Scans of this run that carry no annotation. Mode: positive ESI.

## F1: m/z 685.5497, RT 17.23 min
strong (>30%): 668.4999 570.5392
medium (5-30%): 667.5059
weak (<5%): 625.2373 600.2581 591.5108 431.1590 430.1460 429.0901

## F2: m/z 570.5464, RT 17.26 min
strong (>30%): 553.4787 272.2962 225.1907
medium (5-30%): 552.4965 514.5212 496.3954 371.3051 254.2656 151.1640 137.0684 135.0107
weak (<5%): 535.4197 512.2445 486.0669 485.0137 435.1905 310.3569 299.3503 273.3224 226.1067 207.2365 177.1349 172.1718 163.0869 150.0226 149.0710 123.0316 121.1264

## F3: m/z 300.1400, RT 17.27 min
strong (>30%): 283.1743 258.2084
medium (5-30%): 254.1975 246.0860 245.0936 242.1558 241.0800 240.1947 237.2244 217.1740 212.1717 205.2610 190.2040 182.1624 127.0275 123.0236
weak (<5%): 281.3440 265.1161 259.0504 238.1930 226.1310 218.8307 210.8186 164.9207 161.1407 144.0917 109.0827 93.9532

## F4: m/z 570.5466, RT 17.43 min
strong (>30%): 553.4019 272.2209 225.1215
medium (5-30%): 552.4057 514.4319 512.3198 496.4182 413.2151 371.1390 328.3281 299.1686 271.2855 254.1868 253.1426 158.0517 137.0717 134.9965
weak (<5%): 508.1687 486.0056 273.2139 226.1439 207.1767 153.1910 151.0109 149.0935 125.0176 123.0268 121.0992

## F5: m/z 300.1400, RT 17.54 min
strong (>30%): 283.1040 282.1915
medium (5-30%): 280.9125 265.2033 255.2216 244.9489 240.2124 221.8193 162.0231 137.9407 125.0267
weak (<5%): 264.2802 254.2087 243.2559 226.0252 225.0331 212.9616 211.0310 197.2021 180.0192 171.0054 168.0724 114.1213 110.0079 108.8955 97.9547 92.9532

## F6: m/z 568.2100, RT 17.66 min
strong (>30%): 239.0004 238.0270 237.0130
medium (5-30%): 551.3539 447.1201 387.1138 313.0502 312.0273 311.0889
weak (<5%): 550.3275 549.3705 535.7319 508.2075 461.1151 445.0316 385.9791 385.0365 373.0685 371.1495 327.1737

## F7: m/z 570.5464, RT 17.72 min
strong (>30%): 553.3583 371.1554 272.2492 225.1153
medium (5-30%): 552.2635 535.4460 514.2087 510.1129 508.0107 496.4377 485.9376 484.9961 413.3291 328.2870 299.3477 273.2513 271.2385 254.2655 240.0563 239.0588 238.0482 237.1321 226.0645 207.1328 149.1099 137.1128 134.9931 123.0477

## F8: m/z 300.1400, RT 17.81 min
strong (>30%): 283.0896 282.0995
medium (5-30%): 266.2068 258.1303 254.2469 253.1341 245.2519 241.9819 240.9917 223.7513 212.2220 211.1013 210.1347 207.2502 203.8862 200.1992 198.8963 165.0414 149.8792 128.9090 120.0707 113.0417 110.0926 95.0768 69.0543
weak (<5%): 243.1201 194.0710 114.0871

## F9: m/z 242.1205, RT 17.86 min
strong (>30%): 224.9776 224.2311 199.8976 182.0050 147.1074
medium (5-30%): 214.1169 200.9229 198.1616 196.1549 195.0383 186.1795 185.0281 183.0758 180.9826 178.1964 169.0731 161.2005 154.0375 141.0251 138.0029 133.1415 126.1356 125.0830 121.0339 96.1105
weak (<5%): 169.7904 109.0142 80.0069

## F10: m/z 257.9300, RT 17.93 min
strong (>30%): 241.1548 240.1973
medium (5-30%): 239.1149 223.2355 216.9240 216.1268 215.0102 213.1640 211.2308 199.1883 198.1211 182.1852 139.1458 138.0116 119.1139
weak (<5%): 235.1228 226.1820 220.0096 212.2312 200.1737 195.2302 187.8656 185.1259 176.0865 165.0716 129.1223 108.1098 106.0690

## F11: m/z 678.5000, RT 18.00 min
strong (>30%): 537.4782
medium (5-30%): 536.4752 535.4712
weak (<5%): 254.2549 253.2397 210.1933 209.1899 135.1168 121.1010 109.1010 97.1010 95.0852

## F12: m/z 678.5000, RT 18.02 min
strong (>30%): 537.3794
medium (5-30%): 536.4913 535.4589

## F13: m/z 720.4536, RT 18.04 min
strong (>30%): 720.4542
medium (5-30%): 677.4124 450.1992 385.1751 167.9798
weak (<5%): 494.2619 472.2793 451.2200 429.2373 428.2169 407.1566 315.2268 271.1647 185.9902 124.9376

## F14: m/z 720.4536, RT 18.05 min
strong (>30%): 677.3391 450.0923 385.0692
medium (5-30%): 702.5582 678.3041 495.1434 494.1731 472.2120 451.1069 429.1483 428.1311 386.1407 315.2015 167.8689

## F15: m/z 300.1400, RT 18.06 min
strong (>30%): 283.2274 282.3147
medium (5-30%): 283.8568 281.6882 259.0697 254.2689 241.9526 240.0265 226.0872 225.2256 215.0283 187.1503 185.1368 159.0996 148.0924 114.0888
weak (<5%): 246.2374 245.1890 244.1543 243.2079 234.8525 197.1402 175.1868 141.0325 127.1136 106.0684 95.1001

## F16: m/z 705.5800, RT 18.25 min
strong (>30%): 184.0732
medium (5-30%): 186.0776 185.0768
weak (<5%): 124.9999

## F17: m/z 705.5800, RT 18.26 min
strong (>30%): 185.0360 184.0311
medium (5-30%): 687.5431 186.0738

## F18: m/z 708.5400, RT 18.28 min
strong (>30%): 184.0732
medium (5-30%): 186.0776 185.0769
weak (<5%): 124.9996

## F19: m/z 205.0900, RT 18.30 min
strong (>30%): 148.9300
medium (5-30%): 188.1808 187.2249 163.1752 145.0193 103.9349
weak (<5%): 177.1489 163.9728 161.1153 159.1090 105.0465

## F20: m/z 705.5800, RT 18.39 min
strong (>30%): 184.0731
medium (5-30%): 186.0775 185.0768
weak (<5%): 124.9998

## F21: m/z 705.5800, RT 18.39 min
strong (>30%): 184.9444 183.9764
medium (5-30%): 687.4823 185.9635
weak (<5%): 686.5327

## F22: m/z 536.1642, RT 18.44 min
strong (>30%): 415.0370 299.0617 281.0512 149.0449
medium (5-30%): 359.0287 344.9766 341.0178 326.9659 223.0638 221.0845 167.0555 147.0657
weak (<5%): 503.1077 355.0700 239.0952 225.0430

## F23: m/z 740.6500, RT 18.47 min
strong (>30%): 183.9882
medium (5-30%): 722.5260 185.9777 184.9784
weak (<5%): 710.7490

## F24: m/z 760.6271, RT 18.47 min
strong (>30%): 701.5556 577.5623
medium (5-30%): 146.9818
weak (<5%): 760.6292 555.5812 537.5706

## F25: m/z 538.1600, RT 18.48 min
strong (>30%): 417.0349 301.0590 299.0616 283.0484 282.0515 281.0511 149.0448
medium (5-30%): 505.1073 416.0375 415.0361 361.0260 346.9736 345.9775 344.9750 343.0153 342.0170 341.0178 328.9628 327.9647 326.9656 300.0620 225.0593 223.0660 221.0845 167.0555 151.0416 150.0437 147.0656

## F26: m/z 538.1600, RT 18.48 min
strong (>30%): 521.0751 505.0670
medium (5-30%): 520.1716 283.0312 281.0410
weak (<5%): 504.4168 301.0172 299.0541 282.0571

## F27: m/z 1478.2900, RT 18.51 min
strong (>30%): 923.5533 922.5762 740.5137 739.5629 738.5168
medium (5-30%): 921.5426
weak (<5%): 753.6129 752.5894 722.5808 721.5584 720.5500

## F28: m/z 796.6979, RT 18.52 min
strong (>30%): 738.5178 613.5775
medium (5-30%): 786.6452 779.4709 778.6146 777.8650 776.6841 766.6227 763.0417 761.6163 760.6811 756.4854 754.5167 737.3589 701.6048 673.3642 672.4229 634.9022 616.6171 614.5100 612.8859 558.4706 522.4730 493.8496 482.3040 479.3032 227.2847 184.0816

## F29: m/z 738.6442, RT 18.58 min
strong (>30%): 184.0065
medium (5-30%): 721.5838 184.9878

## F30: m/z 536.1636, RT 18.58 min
strong (>30%): 415.0367 299.0616 281.0510 149.0448
medium (5-30%): 359.0284 344.9763 341.0175 326.9656 223.0637 221.0842 147.0656
weak (<5%): 503.1088 355.0699 239.0950 225.0432 167.0554

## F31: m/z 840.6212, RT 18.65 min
strong (>30%): 781.5200 739.0405 722.6382 718.5276 715.5491 688.5037 655.5740 556.5850 538.5732 537.5699 483.2872 480.2977 463.9153 432.9646 382.6781 377.9569 285.0151 184.0685
medium (5-30%): 741.8459 464.2976 182.7930 146.9843 108.0534 94.0362

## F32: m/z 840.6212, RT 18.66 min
strong (>30%): 782.4935 781.4566 655.5325
medium (5-30%): 823.2911 822.3518 780.7245 755.4946 718.5869
weak (<5%): 831.2414 811.1235 809.6397 808.8215 805.5551 761.5464 717.5932 556.5939 555.5125 537.8000

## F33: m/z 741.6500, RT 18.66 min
strong (>30%): 185.0768 184.0732
medium (5-30%): 186.0775
weak (<5%): 187.0813 124.9995

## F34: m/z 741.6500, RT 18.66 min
strong (>30%): 185.0367 184.0228
medium (5-30%): 723.5701 186.0233
weak (<5%): 187.0180

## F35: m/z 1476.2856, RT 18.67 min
strong (>30%): 922.5927 921.5468 739.5399 738.5137
weak (<5%): 752.8378 721.4813 720.6417

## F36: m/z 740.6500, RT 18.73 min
strong (>30%): 183.9757
medium (5-30%): 722.5371 185.9583 184.9782
weak (<5%): 710.8076

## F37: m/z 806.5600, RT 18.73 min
strong (>30%): 623.4915 622.4886 146.9818
medium (5-30%): 747.4852 746.4813 621.4857 601.5102 600.5071 490.2409 314.2773 313.2736 184.0732 147.9853
weak (<5%): 806.5720 599.5023 489.2379 315.2801 148.9859

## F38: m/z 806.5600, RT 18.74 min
strong (>30%): 747.3749 746.5300
medium (5-30%): 745.7977 623.4340 622.4501
weak (<5%): 621.4748

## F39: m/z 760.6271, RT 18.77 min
strong (>30%): 701.5554 577.5621
medium (5-30%): 184.0732 146.9817
weak (<5%): 760.6302 555.5806 537.5701 185.0769

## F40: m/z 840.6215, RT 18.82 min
strong (>30%): 755.5403 696.4645 572.4722 550.4890 146.9816
medium (5-30%): 825.8475 781.5147 780.5499 718.5234 717.6165 655.5623 571.4680 538.5684 505.6949 480.2909 479.2927 397.7118 300.0547 184.0731 177.8828 161.8712 144.8320 121.1148

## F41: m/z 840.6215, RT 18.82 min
strong (>30%): 755.4327
medium (5-30%): 782.5691 781.3976 780.3865 655.4551
weak (<5%): 822.6415 808.4722 804.4662 784.4731 754.5322 718.4615 526.2669

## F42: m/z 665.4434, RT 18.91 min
strong (>30%): 665.4437 648.4642 647.4000 630.4170 609.3274
medium (5-30%): 629.4791 608.4041 607.1182 605.3887 553.2245 552.3055 533.4180 491.3844 485.2981
weak (<5%): 631.3066 617.7267 591.4228 583.2496 577.3943 547.4135 537.3271 532.4567 519.3222 517.2736 486.4007 477.3499 337.0787 211.0938

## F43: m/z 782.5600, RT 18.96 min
strong (>30%): 184.0731 146.9817
medium (5-30%): 723.4843 722.4806 599.4919 598.4883 577.5100 576.5067
weak (<5%): 782.5560 597.4851 147.9852 124.9997

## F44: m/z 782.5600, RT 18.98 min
strong (>30%): 723.3390 722.4309
medium (5-30%): 721.6553 599.4029 598.3892 183.9644
weak (<5%): 597.3954

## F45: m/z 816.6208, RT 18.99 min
strong (>30%): 799.5051 798.6758 796.5480 780.4908 758.5737 757.2443 675.5916 631.6089 502.2379
medium (5-30%): 800.4717 797.9033 782.5975 781.6202 754.8643 742.5621 730.6065 728.5314 688.2532 674.9309 633.4138 547.2446 503.3243 478.4977 459.2737 415.2566 371.2396 341.2526 184.0076

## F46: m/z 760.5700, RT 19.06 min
strong (>30%): 184.0731
medium (5-30%): 701.5553 577.5624 186.0775 185.0768
weak (<5%): 124.9997

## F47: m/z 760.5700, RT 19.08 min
strong (>30%): 701.5633 184.0339
medium (5-30%): 186.0273 185.0419
weak (<5%): 700.5278 577.5922

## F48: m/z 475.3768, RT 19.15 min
strong (>30%): 321.1147 303.0380 148.9252
medium (5-30%): 419.0999 155.0281 99.1005 85.1141
weak (<5%): 457.3302 113.0042

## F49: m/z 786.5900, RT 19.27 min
strong (>30%): 183.9977
medium (5-30%): 768.5872 728.5440 186.1012 185.0154
weak (<5%): 743.4269 727.6324 726.4804 710.3790

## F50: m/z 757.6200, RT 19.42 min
strong (>30%): 186.0314 185.0454 184.0014
medium (5-30%): 188.0527 187.0692

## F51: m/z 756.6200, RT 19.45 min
strong (>30%): 185.0768 184.0732
medium (5-30%): 186.0775
weak (<5%): 187.0812 124.9997

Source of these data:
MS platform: LTQ Velos ETD
This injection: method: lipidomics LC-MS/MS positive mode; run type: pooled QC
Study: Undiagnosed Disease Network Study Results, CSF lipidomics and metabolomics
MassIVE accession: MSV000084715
